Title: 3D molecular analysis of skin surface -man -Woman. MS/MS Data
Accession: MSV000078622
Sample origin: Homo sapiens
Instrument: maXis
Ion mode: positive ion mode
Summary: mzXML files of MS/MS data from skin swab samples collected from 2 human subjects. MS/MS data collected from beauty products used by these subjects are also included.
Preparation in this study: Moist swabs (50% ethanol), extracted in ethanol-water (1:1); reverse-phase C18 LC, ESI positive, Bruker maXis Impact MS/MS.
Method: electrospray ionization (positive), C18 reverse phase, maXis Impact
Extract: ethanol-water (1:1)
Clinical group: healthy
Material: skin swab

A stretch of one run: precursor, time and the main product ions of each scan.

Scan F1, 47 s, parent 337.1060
TOP [over 50%]: 337.1097 | HIGH [20 to 50%]: 215.1443 / 264.8880 / 279.2762 / 279.8619 / 306.8712 | MID [5 to 20%]: 248.9547 / 252.0039 / 278.0768

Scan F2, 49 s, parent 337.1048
TOP [over 50%]: 337.1035 | HIGH [20 to 50%]: 273.0740 | MID [5 to 20%]: 208.9390 / 248.1384 / 248.1635 / 257.8633 / 270.8814 / 287.1468 / 303.1756 / 311.0021 / 321.3285 / 331.9687 / 332.2226 / 333.0720 / 335.2295

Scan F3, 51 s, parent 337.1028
TOP [over 50%]: 337.1032 | HIGH [20 to 50%]: 248.9794 / 280.0446 | MID [5 to 20%]: 132.9948 / 273.1432 / 278.2456

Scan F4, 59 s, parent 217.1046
TOP [over 50%]: 217.1055 | HIGH [20 to 50%]: 118.0349 / 144.0803 / 148.0177 / 192.0890 / 197.0254 / 201.0431 / 201.1221 / 215.1907

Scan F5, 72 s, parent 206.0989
TOP [over 50%]: 188.0685 | HIGH [20 to 50%]: 83.0631 / 118.0667 / 144.0806 / 146.0599 / 159.0872 / 163.9411 / 170.0572 / 186.9652 / 186.9924 / 189.0769 | MID [5 to 20%]: 99.9838 / 132.0851 / 145.0327 / 149.0146 / 169.0775 / 172.1165 / 200.0536

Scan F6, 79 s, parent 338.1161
TOP [over 50%]: 121.1057 / 133.9813 / 165.9940 / 179.0221 / 218.9854 / 260.9730 / 269.1156 / 285.2245 / 292.9092 / 295.1959 / 319.1703 / 321.3181 / 336.1852 | HIGH [20 to 50%]: 222.8727 / 257.2438 / 322.3107 / 323.2261 / 324.3721

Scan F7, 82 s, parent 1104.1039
TOP [over 50%]: 183.0994 | HIGH [20 to 50%]: 184.1026 / 721.7909 / 905.5329 | MID [5 to 20%]: 181.2216 / 246.9894 / 320.9937 / 434.7942 / 827.9651 / 865.6853 / 874.9449 / 943.9739 / 944.3556 / 945.0162 / 994.9367 / 1012.6687 | LOW [up to 5%]: 928.4048

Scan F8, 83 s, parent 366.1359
TOP [over 50%]: 366.1393 | HIGH [20 to 50%]: 284.2004 / 362.7200 / 364.0859 | MID [5 to 20%]: 148.9905 / 180.1783 / 319.1564 / 323.2192

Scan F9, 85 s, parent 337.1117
TOP [over 50%]: 140.9063 / 180.0633 / 181.1519 / 205.0904 / 223.1670 / 234.9562 / 295.1823 / 319.1740 | HIGH [20 to 50%]: 278.8404 | MID [5 to 20%]: 217.9882

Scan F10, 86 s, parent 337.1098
TOP [over 50%]: 142.0165 / 166.0094 / 207.0619 / 258.2536 / 278.8205 / 331.2115 / 335.1671 | HIGH [20 to 50%]: 184.7972 / 214.0566 / 262.9897

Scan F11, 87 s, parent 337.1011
TOP [over 50%]: 337.1059 | HIGH [20 to 50%]: 147.1643 / 157.0106 / 247.2647 / 331.2224 | MID [5 to 20%]: 109.0716 / 145.8345 / 180.1702 / 181.8894 / 198.9238 / 208.0770 / 248.8760 / 291.1883 / 294.1711 / 297.1382 / 321.3004 / 334.2503 / 335.2481

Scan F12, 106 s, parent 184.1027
TOP [over 50%]: 117.0853 / 141.9608 / 156.9681 / 159.9671 | HIGH [20 to 50%]: 79.9439 / 91.0254 / 108.0202 / 113.9621 / 126.9705 / 143.9919 / 145.9594 / 166.9621

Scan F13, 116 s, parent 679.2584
TOP [over 50%]: 366.1353 | HIGH [20 to 50%]: 311.9401 / 338.1183 / 365.1306 / 445.9034 / 470.9109 / 542.6583 | MID [5 to 20%]: 421.1735 | LOW [up to 5%]: 334.2137

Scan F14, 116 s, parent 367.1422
TOP [over 50%]: 365.1349 | MID [5 to 20%]: 134.0942 / 204.2418 / 228.2802 / 231.1126 / 281.1182 / 310.3673 / 313.9823 / 314.3880 / 328.1144 / 335.1203 / 336.8313 / 341.2474 / 347.2593 / 352.0341 / 364.7276 / 364.9823 | LOW [up to 5%]: 93.0225

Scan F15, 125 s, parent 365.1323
TOP [over 50%]: 365.1372 | MID [5 to 20%]: 169.0259 / 229.0808 / 233.0821 / 235.8875 / 263.1672 / 271.7045 / 292.1297 / 294.2187 / 305.0640 / 306.2819 / 307.0906 / 310.9673 / 318.9428 / 321.2039 / 345.9291 / 350.2031 / 363.0040

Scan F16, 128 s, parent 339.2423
TOP [over 50%]: 337.0992 | HIGH [20 to 50%]: 171.0972 / 274.0916 / 316.1729 | MID [5 to 20%]: 204.9479 / 234.1971 / 281.1884 / 281.2318 / 295.1754 / 304.6957

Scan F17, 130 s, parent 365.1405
TOP [over 50%]: 365.1351 | MID [5 to 20%]: 233.1138 / 273.1266 / 311.1811 / 322.2568 / 354.1058 / 362.3556

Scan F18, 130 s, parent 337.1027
TOP [over 50%]: 337.1029 | HIGH [20 to 50%]: 263.0831 / 285.2780 / 321.0931 | MID [5 to 20%]: 128.1011 / 131.8656 / 164.8956 / 228.0906 / 253.1358 / 283.8880 / 300.8754 / 312.1896 / 318.9603 / 320.1878 / 321.3036 / 327.2171 | LOW [up to 5%]: 298.2917

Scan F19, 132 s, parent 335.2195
TOP [over 50%]: 185.0488 / 216.0879 / 284.7304 / 290.8892 | HIGH [20 to 50%]: 232.9376 | MID [5 to 20%]: 254.0296

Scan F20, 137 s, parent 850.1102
TOP [over 50%]: 312.0526 / 318.8538 / 425.2228 / 492.3740 / 533.1307 / 557.1780 / 675.9931 / 709.1835 / 747.9680 / 806.7404 / 808.0192 / 809.0032 / 850.1131 | HIGH [20 to 50%]: 414.2582 / 624.3847 / 644.7144 / 686.7004 / 757.2010

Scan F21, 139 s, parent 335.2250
TOP [over 50%]: 109.0964 / 119.0838 / 160.8469 / 189.0748 / 205.1017 / 209.0397 / 226.2099 / 234.1817 / 237.8233 / 246.1110 / 321.3286 | HIGH [20 to 50%]: 187.0741 / 203.2304

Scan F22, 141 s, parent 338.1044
TOP [over 50%]: 164.8242 / 183.0965 / 263.9750 / 281.1817 / 293.1852 / 295.1275 / 296.1370 / 303.7340 / 314.1728 / 325.9513 / 331.2223 / 336.2253 / 336.2618 | HIGH [20 to 50%]: 198.0712 / 218.8058 / 319.6719 / 335.7729

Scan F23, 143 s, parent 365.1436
TOP [over 50%]: 365.1391 | MID [5 to 20%]: 195.1048 / 219.8433 / 258.0393 / 262.0641 / 304.6921 / 307.1289 / 315.6845 / 326.1597 / 359.2633 | LOW [up to 5%]: 210.0713 / 227.7482 / 283.1274 / 355.1630

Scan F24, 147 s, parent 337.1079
TOP [over 50%]: 128.0043 / 165.9888 / 199.0668 / 209.1088 / 247.0424 / 250.1082 / 256.9916 / 271.1273 / 285.2311 / 293.1203 / 314.2080 / 317.2069 / 328.6914 / 335.2222 / 335.2661 | HIGH [20 to 50%]: 225.1126 / 255.0903 / 267.8860

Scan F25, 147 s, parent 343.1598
TOP [over 50%]: 105.0347 / 163.0720 | HIGH [20 to 50%]: 157.0878 / 163.1013 / 222.0117 / 228.8759 / 267.1925 / 273.0676 / 297.1825 / 305.2551 / 341.2216 / 341.2584 | LOW [up to 5%]: 156.2060

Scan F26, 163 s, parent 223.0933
TOP [over 50%]: 142.9691 / 152.9692 / 221.0733 / 223.0930 | HIGH [20 to 50%]: 141.0882 / 141.9580 / 161.0615 / 163.0504 / 174.8796 / 185.0731 / 208.0797 / 209.8895

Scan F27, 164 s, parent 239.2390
TOP [over 50%]: 223.0828 / 237.1193 | HIGH [20 to 50%]: 133.0108 / 139.8403 / 163.1470 / 181.0580 / 197.1227 / 200.0452 / 237.1607 | MID [5 to 20%]: 217.0692 / 221.0844

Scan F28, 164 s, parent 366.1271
TOP [over 50%]: 121.0509 / 157.1576 / 165.8067 / 189.1295 / 192.9865 / 193.0197 / 195.1019 / 233.1442 / 241.0879 / 243.0884 / 257.0426 / 271.1960 / 285.0999 / 301.0480 / 321.7461 | HIGH [20 to 50%]: 128.0718 / 213.0994 / 364.1309

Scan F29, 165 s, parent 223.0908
TOP [over 50%]: 223.0923 | HIGH [20 to 50%]: 128.0651 / 185.1246 / 192.0448 / 203.1055 / 221.0774 | MID [5 to 20%]: 129.1123 / 141.9642 / 142.9715 / 158.9969 / 184.9702 / 203.9346 / 207.0531

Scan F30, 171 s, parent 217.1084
TOP [over 50%]: 110.1195 / 123.0408 / 129.0625 / 157.0853 / 171.1022 / 176.9307 / 198.1467 / 199.1426 / 213.2709 / 215.0826 | HIGH [20 to 50%]: 171.0319

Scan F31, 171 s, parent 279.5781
TOP [over 50%]: 113.0228 / 147.0434 / 163.1444 / 188.0335 / 242.0283 / 259.0647 / 268.0691 | HIGH [20 to 50%]: 141.0881 / 167.0572 / 195.0630 / 202.0998 / 207.0703 / 209.1605 / 216.9694 / 229.0746 / 237.1162 / 245.2281 | MID [5 to 20%]: 241.0354

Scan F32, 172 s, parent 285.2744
TOP [over 50%]: 283.1482 | HIGH [20 to 50%]: 103.0763 / 117.0897 / 125.0982 / 151.0136 / 151.0845 / 154.1259 / 169.0621 / 177.0950 / 185.0841 / 189.0968 / 193.0613 / 201.1899 / 223.9257 / 241.1499 / 246.1579 / 248.1417 / 283.1116

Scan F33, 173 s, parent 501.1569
TOP [over 50%]: 501.1556 | MID [5 to 20%]: 119.0621 / 191.0312 / 200.0960 / 201.0081 / 203.1170 / 214.9339 / 269.0992 / 281.1349 / 310.0938 / 313.1012 / 348.1611 / 356.0938 / 409.9189 / 432.5143 / 445.9412 / 466.0731 / 498.1474

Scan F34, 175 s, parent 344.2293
TOP [over 50%]: 163.0789 / 181.0485 / 185.0787 / 187.1022 / 211.0757 / 215.1075 / 275.1107 / 327.1938 / 342.1968 | HIGH [20 to 50%]: 99.0943 / 105.0335 / 139.9229 / 141.0907 / 143.0907 / 164.0815 / 167.1474 / 285.0935 / 321.0828

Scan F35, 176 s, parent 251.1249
TOP [over 50%]: 251.1262 | MID [5 to 20%]: 85.8802 / 103.0521 / 135.0803 / 141.0648 / 143.0503 / 149.1412 / 154.9104 / 167.0318 / 189.0368 / 195.9483 / 198.1275 / 203.0378 / 213.0824 / 224.2686 / 229.0720 / 249.1147 / 249.1934

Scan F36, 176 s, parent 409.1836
TOP [over 50%]: 409.1836 | HIGH [20 to 50%]: 106.0252 / 109.1008 / 211.0968 / 216.0444 / 239.1884 / 250.0676 / 259.0509 / 260.1412 / 276.9859 / 278.1100 / 278.1564 / 339.2213 / 368.8448 / 370.2068 / 393.1734 / 407.2160 | MID [5 to 20%]: 283.9791

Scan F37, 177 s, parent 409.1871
TOP [over 50%]: 409.1845 | HIGH [20 to 50%]: 249.1145 / 269.0796 / 280.1946 / 281.1683 / 357.2403 / 361.1255 / 381.1620 | MID [5 to 20%]: 105.9123 / 115.0547 / 136.0767 / 213.0704 / 233.1626 / 240.1248 / 267.7818 / 320.1168 / 386.0035 / 406.7055

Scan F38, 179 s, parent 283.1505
TOP [over 50%]: 283.1494 | HIGH [20 to 50%]: 109.0880 / 133.0911 / 151.1039 / 173.1467 / 227.0246 / 266.2919 / 281.0946 / 281.1309 | MID [5 to 20%]: 123.1202 / 165.0949 / 205.1642 / 227.0756 / 247.1642 / 249.1425 / 255.1791 / 266.0386 / 266.1499

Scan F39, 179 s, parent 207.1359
TOP [over 50%]: 131.0417 / 140.9581 / 163.0757 / 165.1384 / 165.9886 / 173.0577 / 188.1016 / 191.0668 | HIGH [20 to 50%]: 191.1053 / 205.0787

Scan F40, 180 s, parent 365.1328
TOP [over 50%]: 365.1360 | MID [5 to 20%]: 95.0082 / 103.0519 / 159.0972 / 161.1397 / 173.1284 / 233.0499 / 234.1328 / 237.9091 / 246.0796 / 252.0823 / 275.0542 / 283.2410 / 316.0415 / 319.0882 / 320.1414 / 327.1342 / 330.0747

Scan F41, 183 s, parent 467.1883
TOP [over 50%]: 467.1875 | MID [5 to 20%]: 129.0195 / 153.1218 / 180.0604 / 191.0779 / 215.1176 / 236.0035 / 267.1566 / 295.0930 / 303.0715 / 307.1635 / 309.0080 / 345.1444 / 371.2944 / 383.1266 / 405.1453 / 417.1635 / 464.8318

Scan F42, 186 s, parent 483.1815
TOP [over 50%]: 483.1877 | HIGH [20 to 50%]: 181.0466 | MID [5 to 20%]: 146.0026 / 187.0304 / 197.1309 / 209.0827 / 233.0438 / 239.1045 / 254.1532 / 263.0700 / 270.1676 / 306.0830 / 315.1226 / 370.1638 / 415.2306 / 433.2302 / 438.2032 / 480.1681

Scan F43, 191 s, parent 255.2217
TOP [over 50%]: 113.0672 / 115.0760 / 119.0902 / 137.1422 / 141.0857 / 149.1336 / 169.1189 / 183.1017 / 191.0036 / 195.0073 / 196.0371 / 197.0276 / 197.0835 / 213.0383 / 219.2091 / 226.9947 / 231.0610 / 239.1294

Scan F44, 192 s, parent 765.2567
TOP [over 50%]: 519.1377 / 765.2545 | HIGH [20 to 50%]: 128.0177 / 174.0645 / 231.1183 / 340.1081 / 430.1864 / 497.0704 / 531.1971 / 563.1457 / 575.2350 / 587.1489 / 610.2756 / 626.2553 / 633.2378 / 683.6883 / 702.3723 / 717.0435

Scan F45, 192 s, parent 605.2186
TOP [over 50%]: 603.1925 / 605.2143 | HIGH [20 to 50%]: 155.0661 / 261.0723 / 266.1846 / 267.1564 / 297.1527 / 323.1504 / 365.0046 / 365.1470 / 386.2767 / 431.1819 / 498.9092 / 512.7768 / 565.2400 / 572.9698 / 603.2474 / 603.2892

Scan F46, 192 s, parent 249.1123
TOP [over 50%]: 249.1114 | MID [5 to 20%]: 112.9973 / 137.0557 / 141.0681 / 144.0586 / 146.0458 / 153.0749 / 155.0561 / 160.0550 / 161.0642 / 170.0648 / 188.0278 / 189.0915 / 192.0391 / 196.0620 / 205.1242 / 213.1108 / 233.0832

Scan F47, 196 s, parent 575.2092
TOP [over 50%]: 572.2605 / 575.2173 | HIGH [20 to 50%]: 225.0886 / 226.9408 / 241.0971 / 246.0547 / 267.1415 / 287.0588 / 315.1328 / 330.1434 / 359.1724 / 367.1411 / 379.1206 / 387.6512 / 539.0659 / 545.9221 / 570.9614 / 572.2272

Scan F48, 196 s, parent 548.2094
TOP [over 50%]: 205.9890 / 265.1543 / 267.1514 / 285.1401 / 308.1724 / 338.0998 / 356.1273 / 462.1366 / 526.9795 / 541.5549 / 544.6812 / 545.1804 / 545.1938 | HIGH [20 to 50%]: 123.0385 / 134.1172 / 203.1055 / 323.1363 / 527.4745

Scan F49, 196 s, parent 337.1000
TOP [over 50%]: 337.1012 | MID [5 to 20%]: 163.0758 / 193.1302 / 204.0312 / 209.1490 / 212.9047 / 234.8979 / 241.0940 / 245.9953 / 266.0809 / 277.1145 / 303.1547 / 309.1270 / 316.0557 / 334.1043 / 335.1018 / 335.1653 / 335.2877

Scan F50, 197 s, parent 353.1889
TOP [over 50%]: 351.1794 / 353.1845 | HIGH [20 to 50%]: 76.0976 / 112.9593 / 135.0523 / 136.8508 / 194.0505 / 223.0686 / 226.1080 / 233.1199 / 259.1529 / 266.8834 / 271.2123 / 275.0807 / 310.0821 / 312.0735 / 319.2127 / 351.2284

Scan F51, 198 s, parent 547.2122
TOP [over 50%]: 547.2203 | HIGH [20 to 50%]: 205.0902 / 215.1847 / 258.1510 / 275.9826 / 296.1505 / 307.1042 / 309.1830 / 337.1096 / 384.1324 / 417.2774 / 434.1173 / 455.3034 / 463.6611 / 466.0943 / 527.4792 / 545.1959 / 545.7083

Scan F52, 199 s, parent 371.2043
TOP [over 50%]: 149.1288 / 254.1469 / 369.1745 / 369.2241 | HIGH [20 to 50%]: 107.0851 / 209.1104 / 220.1738 / 223.0775 / 244.1042 / 253.1231 / 261.0950 / 284.1529 / 301.1170 / 301.1447 / 323.1077 / 351.0972 / 358.1171 / 369.0811

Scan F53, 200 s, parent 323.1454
TOP [over 50%]: 323.1457 | HIGH [20 to 50%]: 140.0474 / 151.0575 / 175.1113 / 181.1008 / 181.1383 / 184.0969 / 221.0163 / 225.1125 / 238.1578 / 252.1234 / 263.1691 / 263.1928 / 271.1270 / 285.2794 / 287.1535 / 321.1339 | MID [5 to 20%]: 179.0682

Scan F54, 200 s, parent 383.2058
TOP [over 50%]: 381.1943 | HIGH [20 to 50%]: 153.0700 / 195.0268 / 211.1282 / 225.1035 / 234.1146 / 254.0802 / 255.8281 / 265.8536 / 295.0930 / 309.1620 / 336.1629 / 365.1873 / 365.6553 / 381.1668 | MID [5 to 20%]: 140.0639 / 307.1460 / 323.1434

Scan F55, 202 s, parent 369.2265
TOP [over 50%]: 218.1379 / 236.1396 / 367.2063 | HIGH [20 to 50%]: 107.0501 / 133.1072 / 163.0555 / 182.0557 / 184.1024 / 212.9019 / 222.0769 / 232.0848 / 237.1387 / 303.0231 / 309.9465 / 331.1859 / 337.0869 / 367.1740 / 367.2710

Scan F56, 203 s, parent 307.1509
TOP [over 50%]: 307.1529 | HIGH [20 to 50%]: 162.9843 / 174.2012 / 196.0928 / 209.1605 / 215.1468 / 253.0661 / 262.9765 / 265.1506 / 266.0809 / 269.1153 / 271.1501 / 277.0682 / 290.1495 / 305.0220 / 305.1320 | MID [5 to 20%]: 273.9924 / 287.1670

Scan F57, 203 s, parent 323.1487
TOP [over 50%]: 119.0663 / 181.0526 / 191.1934 / 193.1967 / 199.0611 / 209.1288 / 210.1173 / 220.1472 / 243.0853 / 251.1357 / 266.1101 / 268.0683 / 277.0682 / 289.1435 / 290.0953 / 297.2544 / 300.1335 / 321.1287

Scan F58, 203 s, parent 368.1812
TOP [over 50%]: 115.1486 / 173.1337 / 218.1320 / 236.1386 / 290.0953 / 311.0863 / 351.2352 / 366.1344 | HIGH [20 to 50%]: 105.0700 / 136.0487 / 148.0515 / 162.0962 / 167.1086 / 209.1634 / 227.1147 / 258.0551 / 274.9585 / 275.0840

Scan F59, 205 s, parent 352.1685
TOP [over 50%]: 121.0815 / 125.0624 / 152.0670 / 183.0990 / 219.1147 / 220.1146 / 267.1598 / 273.1100 / 308.2632 / 315.1151 / 319.1024 / 324.9706 / 326.1090 / 335.1528 / 350.1505 / 352.1642 | HIGH [20 to 50%]: 205.0189 / 221.0724

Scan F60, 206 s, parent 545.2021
TOP [over 50%]: 132.0553 / 221.1140 / 227.1537 / 267.1606 / 284.1530 / 285.1173 / 285.1570 / 286.1359 / 299.0725 / 301.1136 / 305.1437 / 326.1128 / 345.1593 / 351.1234 / 408.7952 / 525.4973 / 535.0164 / 545.2009

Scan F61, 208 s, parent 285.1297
TOP [over 50%]: 285.1306 | HIGH [20 to 50%]: 111.0824 / 283.1551 | MID [5 to 20%]: 95.0878 / 107.0872 / 133.1095 / 135.0778 / 145.1190 / 183.1072 / 187.1013 / 195.0992 / 204.1251 / 221.0548 / 233.1199 / 238.1426 / 247.2332 / 251.0785 / 268.2248

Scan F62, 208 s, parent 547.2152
TOP [over 50%]: 229.0566 / 249.2181 / 267.1516 / 307.1496 / 337.0979 / 544.7325 / 545.1957 | HIGH [20 to 50%]: 136.0789 / 245.0598 / 286.1225 / 303.1201 / 304.1571 / 343.1028 / 365.1289 / 395.8649 / 406.2078 / 498.4919 / 517.9734

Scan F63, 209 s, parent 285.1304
TOP [over 50%]: 285.1301 | MID [5 to 20%]: 83.9871 / 117.0938 / 127.0714 / 159.0244 / 160.1181 / 168.0877 / 200.9300 / 211.0674 / 213.0644 / 215.1409 / 236.2175 / 266.1393 / 267.0511 / 267.1533 / 275.1103 / 279.0362 / 283.1539

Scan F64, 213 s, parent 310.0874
TOP [over 50%]: 95.0044 / 125.0603 / 151.0405 / 151.0820 / 193.1221 / 226.0991 / 227.1118 / 229.8284 / 253.1517 / 281.1148 / 293.1135 / 307.1532 / 308.1354 / 308.1691 / 310.0900 | HIGH [20 to 50%]: 219.0766 / 253.0345 / 267.2185

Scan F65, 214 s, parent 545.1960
TOP [over 50%]: 300.1785 / 545.1957 | HIGH [20 to 50%]: 120.0784 / 181.0507 / 205.0491 / 213.0413 / 249.1113 / 260.0477 / 269.7656 / 279.1627 / 307.1462 / 337.2149 / 365.0735 / 382.2780 / 384.2418 / 499.0120 / 501.0637 / 522.4995

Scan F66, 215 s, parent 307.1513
TOP [over 50%]: 307.1525 | MID [5 to 20%]: 127.0737 / 165.0464 / 171.0996 / 211.0978 / 214.1000 / 222.1065 / 226.1679 / 249.1929 / 265.1467 / 289.1838 / 292.7556 / 305.0865 / 305.1329 / 305.1666 | LOW [up to 5%]: 197.1114 / 218.1260

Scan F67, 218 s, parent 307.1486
TOP [over 50%]: 307.1495 | MID [5 to 20%]: 97.0699 / 105.0599 / 107.9685 / 136.1115 / 137.0932 / 205.0561 / 245.0692 / 248.0413 / 265.2214 / 268.0684 / 270.9339 / 279.0397 / 283.0135 / 289.1538 / 291.1778 / 304.1190 / 305.1334

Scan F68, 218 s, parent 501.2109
TOP [over 50%]: 486.2851 / 499.1905 / 499.2566 / 501.2075 | HIGH [20 to 50%]: 138.0246 / 139.0037 / 169.0647 / 171.0971 / 183.1019 / 204.0001 / 209.1520 / 233.0653 / 239.1604 / 258.1064 / 312.1159 / 393.2321 / 433.1726 / 461.2687

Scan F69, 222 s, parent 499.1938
TOP [over 50%]: 499.1919 | HIGH [20 to 50%]: 151.0365 / 169.0420 / 313.0933 | MID [5 to 20%]: 139.0426 / 153.0553 / 156.0392 / 185.0723 / 186.0898 / 193.0777 / 297.0759 / 343.1174 / 355.1252 / 405.3055 / 492.4355 / 496.7068 / 497.1723 / 497.2270

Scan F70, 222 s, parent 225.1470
TOP [over 50%]: 225.1457 | HIGH [20 to 50%]: 123.1202 / 127.9659 / 131.0873 / 139.1092 / 172.1216 / 178.1080 / 182.1496 / 198.1075 / 207.1311 / 207.9819 / 223.1266 / 223.1518 | MID [5 to 20%]: 140.9959 / 147.0892 | LOW [up to 5%]: 93.9326

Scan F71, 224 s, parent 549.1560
TOP [over 50%]: 549.1566 | HIGH [20 to 50%]: 337.0991 | MID [5 to 20%]: 181.0553 / 204.9762 / 225.0558 / 253.1421 / 265.0398 / 265.0787 / 326.2134 / 338.1044 / 365.1799 / 366.1466 / 373.1185 / 443.1923 / 506.2943 / 518.0187 / 527.0131 / 546.6294

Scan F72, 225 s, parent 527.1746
TOP [over 50%]: 181.0504 / 343.1021 | HIGH [20 to 50%]: 185.0806 / 325.1014 | MID [5 to 20%]: 92.9841 / 93.0397 / 97.0228 / 107.0460 / 140.0471 / 155.0712 / 161.0994 / 182.0534 / 223.0895 / 225.0827 / 233.0835 / 243.0636 / 415.2512 / 525.2738

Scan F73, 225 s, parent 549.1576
TOP [over 50%]: 337.1029 / 549.1593 | HIGH [20 to 50%]: 253.1169 / 276.2175 / 283.1709 / 317.1537 / 325.2041 / 333.0902 / 338.1001 / 349.2426 / 504.0040 / 509.2993 / 511.2731 / 527.4794 / 547.1927 | MID [5 to 20%]: 123.1379 / 332.3460 / 541.1338

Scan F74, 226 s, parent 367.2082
TOP [over 50%]: 367.2116 | HIGH [20 to 50%]: 365.1337 / 365.1954 | MID [5 to 20%]: 121.0224 / 150.0660 / 161.0943 / 209.0685 / 225.0977 / 283.1273 / 291.0352 / 301.8982 / 324.1927 / 327.1740 / 330.1002 / 331.0700 / 337.2112 / 349.1987 / 362.1170
